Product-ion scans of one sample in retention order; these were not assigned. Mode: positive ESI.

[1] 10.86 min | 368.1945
TOP [>50%]	149.1376 201.1656 281.1726 308.1207
HIGH [15-50%]	88.1142 147.1192 161.1272 238.9736 287.2783
MID [4-15%]	102.1296

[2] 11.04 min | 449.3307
TOP [>50%]	59.0635 449.3368
HIGH [15-50%]	366.2098
MID [4-15%]	88.1123 239.1535 345.0008 348.1960 350.3371
LOW [<4%]	88.1059 102.1379 345.1043

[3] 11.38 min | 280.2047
TOP [>50%]	98.9768 149.0227 150.0270 202.0480 238.1546 280.2009
HIGH [15-50%]	99.9790 158.9951 159.0320 160.0039 160.0354 196.1073 201.0472 252.1717
MID [4-15%]	84.0816 88.1157 127.0491 137.0355 151.0827 152.0677 154.0628 169.0970 174.0510 179.0818 197.1291 206.0877 210.1217 220.0255 220.0552 220.0912 221.1312 238.1208 238.1883 245.1429 263.1488 263.1954

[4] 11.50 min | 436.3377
TOP [>50%]	149.0242 391.2821 436.3415
MID [4-15%]	57.0722 71.0896 88.1148 127.0861 167.0297 252.1336 309.2248 310.1949 353.1805 353.2123 358.9579 376.0274
LOW [<4%]	84.0819 100.1063 236.1373 240.1362 261.1527 262.0773 263.0527 270.8980 279.1552 279.1672 297.9145 334.1615 348.0258 349.2222 377.1956

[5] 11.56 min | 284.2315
TOP [>50%]	88.1132 284.2317
HIGH [15-50%]	199.1790
MID [4-15%]	84.0824 100.1134 102.1287 114.9612 127.0850 141.1035 142.0890 143.1531 155.0814 157.0962 159.1460 164.0022 165.0667 179.9928 182.0882 183.0498 183.1146 196.1465 197.1286 200.1378 201.1600 224.0286 224.0635 224.1412 225.1218 239.1438 242.1471 242.1871 266.1892 267.1396 267.2001
LOW [<4%]	102.0936 141.0648

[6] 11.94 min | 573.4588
TOP [>50%]	573.4616
HIGH [15-50%]	59.0637
MID [4-15%]	513.1851
LOW [<4%]	102.1291 182.1625 538.3069 538.3364

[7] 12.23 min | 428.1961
TOP [>50%]	88.1137 100.1133 102.1288 428.1974
HIGH [15-50%]	338.8607
MID [4-15%]	116.1424 238.9701 298.9236 345.9830 356.8703 367.9925
LOW [<4%]	55.0579 60.0829 83.0863 88.0814 323.9587 365.9768 367.8869 367.9667 383.9466

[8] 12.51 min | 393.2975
TOP [>50%]	149.0231 150.0264 393.2939
HIGH [15-50%]	151.0284
MID [4-15%]	167.0325 168.0382 169.0376 280.1602 281.1628 297.9149 332.9515 333.0238
LOW [<4%]	57.0726 71.0876 84.0809 88.1129 100.1123 113.1337 121.0281 122.0308 262.1521 263.1533 264.1725 272.9479 286.9016 286.9769 287.8961 292.1611 296.9135 310.1524 310.1743 315.0151 315.9269 333.1385 351.2021 351.2400

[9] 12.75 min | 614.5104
TOP [>50%]	614.5143
HIGH [15-50%]	100.1129
MID [4-15%]	281.0142 563.3449 579.3735
LOW [<4%]	83.0871 177.1122 252.9848 266.9994 295.0320 297.0124 309.0451 309.0861 489.0515 549.3317 551.3119 579.5360 597.3864 597.4625

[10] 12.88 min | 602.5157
TOP [>50%]	602.5074
HIGH [15-50%]	88.1134
MID [4-15%]	88.0773
LOW [<4%]	507.1429 525.2178 537.2515

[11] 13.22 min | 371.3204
TOP [>50%]	59.0631 371.3156
HIGH [15-50%]	88.1142 102.1290 129.0549 266.9958 355.0693
MID [4-15%]	73.0474 89.1162 100.1137 101.0594 105.0329 111.0440 116.1434 147.0654 241.1802 259.1962 284.1636 284.1947 310.9376 326.9821 354.1839 354.3386
LOW [<4%]	55.0584 84.0836 198.1272 204.9728 223.0257 244.9903 251.9639 270.1732 310.9752

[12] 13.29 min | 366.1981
TOP [>50%]	279.0933
HIGH [15-50%]	88.1134 366.1989
MID [4-15%]	201.0464
LOW [<4%]	88.0770 181.0603 223.1081 263.0154 265.1631 282.1814 283.1500 283.2075 314.9312 324.1952 331.2395 331.9549

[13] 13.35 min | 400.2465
TOP [>50%]	88.1133 400.2487
MID [4-15%]	74.0982 88.0763 339.9667 383.2260 383.2815
LOW [<4%]	100.1140 102.1302 128.9543 220.9164 227.0252 271.1531 279.9513

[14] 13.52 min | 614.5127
TOP [>50%]	614.5150
HIGH [15-50%]	100.1130
MID [4-15%]	281.0156 563.3420 579.3728
LOW [<4%]	83.0876 252.9812 266.9989 295.0293 309.0434 521.2684 549.3221 551.3052 579.5341 597.3804 597.4459

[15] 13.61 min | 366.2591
TOP [>50%]	279.0934
HIGH [15-50%]	88.1133 366.2577
MID [4-15%]	201.0467 223.1067
LOW [<4%]	84.0817 88.0765 100.1126 127.0866 181.0612 263.0190 265.1293 282.1801 283.1407 283.1748 296.9086 324.1936 331.2477 349.2595

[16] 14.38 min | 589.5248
TOP [>50%]	589.5305
HIGH [15-50%]	59.0626 502.3122
MID [4-15%]	74.0994 413.2774 425.8341 506.2846 506.3099 529.2255
LOW [<4%]	88.1106 88.1185 102.1322 529.2628 530.2845 572.4326

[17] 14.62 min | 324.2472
TOP [>50%]	223.1059 282.1818
HIGH [15-50%]	84.0822 88.1135 139.0130 181.0592 223.1385 238.9343 241.1252 263.9859 264.1394 279.0921
MID [4-15%]	80.9514 89.1161 100.1142 102.1260 107.9684 127.0866 149.0229 180.9769 181.0965 195.1179 198.1290 199.0709 222.1262 237.1670 238.1559 262.9812 264.1715 307.2641
LOW [<4%]	59.0653 98.9748 104.9894 222.1150 241.1680 264.0132

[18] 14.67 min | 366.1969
TOP [>50%]	279.0935
HIGH [15-50%]	88.1136 366.1972
MID [4-15%]	201.0461 223.1084
LOW [<4%]	88.0777 127.0871 181.0613 263.0178 265.1231 279.1918 282.1829 286.9018 296.9202 314.9222 324.1910

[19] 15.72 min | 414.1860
TOP [>50%]	88.1132
HIGH [15-50%]	378.9214 414.1815
MID [4-15%]	88.0777 102.1293 266.0278 302.1480 353.9428
LOW [<4%]	100.1124 208.9519 267.1167 295.1960 301.1399 309.9624 353.8982 396.9279

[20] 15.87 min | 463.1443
TOP [>50%]	342.0188 430.0891 446.1201 463.1424
HIGH [15-50%]	320.9319 341.0180 402.9436
MID [4-15%]	128.9561 147.0647 238.9248 298.9471 300.8989 315.0034 325.9837 358.9543 358.9778 384.8517 402.8868 402.9244
LOW [<4%]	73.0463 207.0305 342.9220 358.9958

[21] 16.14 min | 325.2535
TOP [>50%]	88.1132
HIGH [15-50%]	223.1074 238.1565 264.9875
MID [4-15%]	84.0820 127.0862 139.0147 181.0614 196.1021 196.1441 208.1678 220.9708 222.9737 224.1094 224.1380 242.1440 242.1859 266.1832 283.1750 308.2600
LOW [<4%]	59.0637 100.1117 141.0985 161.0212 182.0943 182.1284 198.1227 221.0102 224.1729 241.1199 242.1122 265.1522 265.9572 266.1432 283.1521

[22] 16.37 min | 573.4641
TOP [>50%]	573.4613
HIGH [15-50%]	59.0634
LOW [<4%]	88.1127 453.1798 513.1841

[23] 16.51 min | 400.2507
TOP [>50%]	88.1134 400.2482
MID [4-15%]	74.0978 88.0772 339.9696 383.2745
LOW [<4%]	100.1119 102.1282 128.9524 271.1586 279.9308 338.9578 341.1864

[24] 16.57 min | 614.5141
TOP [>50%]	614.5153
HIGH [15-50%]	100.1131
MID [4-15%]	281.0147 563.3419 579.3748
LOW [<4%]	83.0875 224.9583 252.9838 266.9984 295.0306 309.0513 309.0772 549.3327 554.3289 579.5385 597.3871 597.4525 597.4725

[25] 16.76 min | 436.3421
TOP [>50%]	149.0238 391.2834 436.3422
MID [4-15%]	84.0830 88.1133 100.1138 113.1329 167.0347 263.0554 271.9791 279.1569 337.1941 349.1845 353.1612 353.2184 419.3201
LOW [<4%]	57.0726 71.0899 102.1272 127.0859 127.1488 169.9092 213.9359 226.1656 255.9032 297.9127 315.9278 315.9592 335.2130 348.0303 352.1985 353.1797 353.2038 376.0240 401.3380

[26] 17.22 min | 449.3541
TOP [>50%]	59.0629
MID [4-15%]	350.3424 366.1786 366.2091
LOW [<4%]	88.1154 344.9835 350.2081

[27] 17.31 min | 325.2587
TOP [>50%]	88.1136 325.2560
HIGH [15-50%]	223.1065 238.1558 242.1828 264.9851
MID [4-15%]	84.0847 127.0885 139.0150 181.0627 220.9734 222.9747 224.1067 224.1344 224.1757 266.1537 283.1753 308.1590
LOW [<4%]	100.1125 101.1076 116.1432 171.1532 196.1434 208.1665 210.1578 239.1447 240.1673 241.1208 242.1113 242.1425 242.9505 265.0163 266.1899 267.1505 283.1438 308.2581

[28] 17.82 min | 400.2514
TOP [>50%]	88.1134 400.2508
HIGH [15-50%]	88.0779
MID [4-15%]	74.0981 271.1500 383.2813
LOW [<4%]	100.1139 128.9522 311.9987 339.9664 383.1925

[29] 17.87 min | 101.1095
TOP [>50%]	101.1114
HIGH [15-50%]	55.0576 56.0610 59.0634 84.0905
LOW [<4%]	53.0452 54.0442 60.0472 83.0870

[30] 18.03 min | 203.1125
TOP [>50%]	82.9988 101.0082 143.0550
HIGH [15-50%]	143.0193 203.1119
MID [4-15%]	128.9521 143.0325 186.1127
LOW [<4%]	84.0003 98.0963 101.9504 161.9647 162.0299

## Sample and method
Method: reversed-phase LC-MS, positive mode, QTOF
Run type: pooled QC
Study: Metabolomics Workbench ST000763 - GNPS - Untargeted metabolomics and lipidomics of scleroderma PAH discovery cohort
